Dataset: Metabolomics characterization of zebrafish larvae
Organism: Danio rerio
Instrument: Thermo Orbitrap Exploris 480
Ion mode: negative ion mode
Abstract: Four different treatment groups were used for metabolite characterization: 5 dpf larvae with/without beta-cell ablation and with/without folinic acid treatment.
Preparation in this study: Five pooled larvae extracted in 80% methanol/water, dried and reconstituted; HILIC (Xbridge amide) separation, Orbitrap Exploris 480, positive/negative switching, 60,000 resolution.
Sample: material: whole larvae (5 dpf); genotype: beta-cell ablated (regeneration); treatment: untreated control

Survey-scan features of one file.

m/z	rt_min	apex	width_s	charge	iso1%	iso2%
123.048	7.37	3.7e5	6	-	-	-
75.534	7.37	3.3e5	4	-	-	-
604.274	7.37	3.2e5	3	-	-	-
807.100	7.37	3.1e5	3	-	-	-
149.055	7.37	3.0e5	7	-	-	-
226.057	7.37	1.7e5	5	-	-	-
130.062	7.38	4.6e5	5	-	-	-
167.066	7.38	4.2e5	8	-	-	-
184.073	7.38	3.7e5	6	-	-	-
196.941	7.38	2.9e5	5	-	-	-
402.099	7.39	5.7e5	4	-	-	-
475.143	7.39	4.3e5	7	-	-	-
367.086	7.39	3.6e5	3	-	-	-
97.959	7.39	3.6e5	6	-	-	-
87.009	7.39	3.1e5	14	-	-	-
112.052	7.39	2.9e5	19	-	-	-
236.023	7.39	2.4e5	6	-	-	-
226.065	7.39	1.4e5	7	-	-	-
555.121	7.41	5.9e5	4	-	-	-
196.923	7.41	5.9e5	3	-	-	-
694.043	7.41	4.4e5	5	-	-	-
397.103	7.41	4.3e5	5	-	-	-
554.618	7.41	4.3e5	5	-	-	-
572.113	7.41	4.3e5	3	-	-	-
286.129	7.41	3.1e5	5	-	-	-
197.102	7.41	3.0e5	5	-	-	-
400.652	7.41	2.9e5	4	-	-	-
238.128	7.41	2.9e5	5	-	-	-
429.163	7.41	2.7e5	5	-	-	-
360.142	7.41	2.6e5	4	-	-	-
668.704	7.41	2.5e5	5	-	-	-
281.114	7.41	2.4e5	3	-	-	-
562.199	7.41	2.1e5	3	-	-	-
241.012	7.41	2.0e5	4	-	-	-
283.069	7.42	5.5e5	4	-	-	-
137.041	7.42	5.3e5	5	-	-	-
258.039	7.42	4.8e5	3	-	-	-
351.091	7.42	4.1e5	3	-	-	-
142.975	7.42	3.8e5	10	-	-	-
413.016	7.42	3.4e5	4	-	-	-
294.041	7.42	3.3e5	3	-	-	-
247.094	7.42	2.8e5	3	-	-	-
294.928	7.42	2.8e5	8	-	-	-
333.063	7.42	2.5e5	4	-	-	-
562.165	7.42	2.5e5	3	-	-	-
289.010	7.42	2.3e5	3	-	-	-
115.040	7.42	2.1e5	18	-	-	-
274.105	7.42	2.1e5	4	-	-	-
450.676	7.42	2.1e5	4	-	-	-
348.105	7.42	2.0e5	3	-	-	-
317.086	7.42	1.9e5	3	-	-	-
480.091	7.42	1.9e5	4	-	-	-
233.078	7.43	5.8e5	3	-	-	-
377.070	7.43	4.5e5	3	-	-	-
432.043	7.43	4.5e5	3	-	-	-
186.965	7.43	4.3e5	5	-	-	-
209.030	7.43	3.9e5	7	-	-	-
246.073	7.43	3.6e5	4	-	-	-
886.105	7.43	2.2e5	3	-	-	-
333.108	7.43	2.1e5	4	-	-	-
364.032	7.43	1.6e5	3	-	-	-
269.063	7.43	1.5e5	3	-	-	-
353.103	7.43	1.5e5	3	-	-	-
742.067	7.43	1.5e5	3	-	-	-
689.149	7.44	6.0e5	3	-	-	-
414.034	7.44	5.7e5	4	-	-	-
787.125	7.44	5.4e5	4	-	-	-
412.869	7.44	5.1e5	4	-	-	-
770.118	7.44	4.5e5	5	-	-	-
216.928	7.44	4.3e5	6	-	-	-
314.905	7.44	4.2e5	5	-	-	-
387.011	7.44	4.0e5	3	-	-	-
318.143	7.44	3.8e5	4	-	-	-
413.043	7.44	3.3e5	5	-	-	-
254.123	7.44	3.0e5	4	-	-	-
344.005	7.44	2.9e5	5	-	-	-
492.006	7.44	2.7e5	3	-	-	-
432.089	7.44	2.5e5	3	-	-	-
232.902	7.44	2.5e5	5	-	-	-
330.880	7.44	2.4e5	4	-	-	-
165.040	7.44	2.4e5	16	-	-	-
454.976	7.44	2.4e5	3	-	-	-
338.989	7.44	2.3e5	5	-	-	-
688.146	7.44	2.0e5	3	-	-	-
559.086	7.44	2.0e5	5	-	-	-
858.053	7.44	1.8e5	3	-	-	-
319.043	7.44	1.8e5	3	-	-	-
786.122	7.44	1.7e5	3	-	-	-
275.017	7.44	1.7e5	5	-	-	-
321.087	7.44	1.5e5	3	-	-	-
178.960	7.44	1.2e5	5	-	-	-
514.081	7.44	1.0e5	3	-	-	-
540.054	7.45	5.8e5	5	-	-	-
217.083	7.45	5.1e5	4	-	-	-
442.017	7.45	3.7e5	5	-	-	-
603.965	7.45	3.6e5	4	-	-	-
243.099	7.45	2.7e5	4	-	-	-
314.893	7.45	2.5e5	4	-	-	-
254.959	7.45	2.5e5	5	-	-	-
723.911	7.45	2.4e5	5	-	-	-
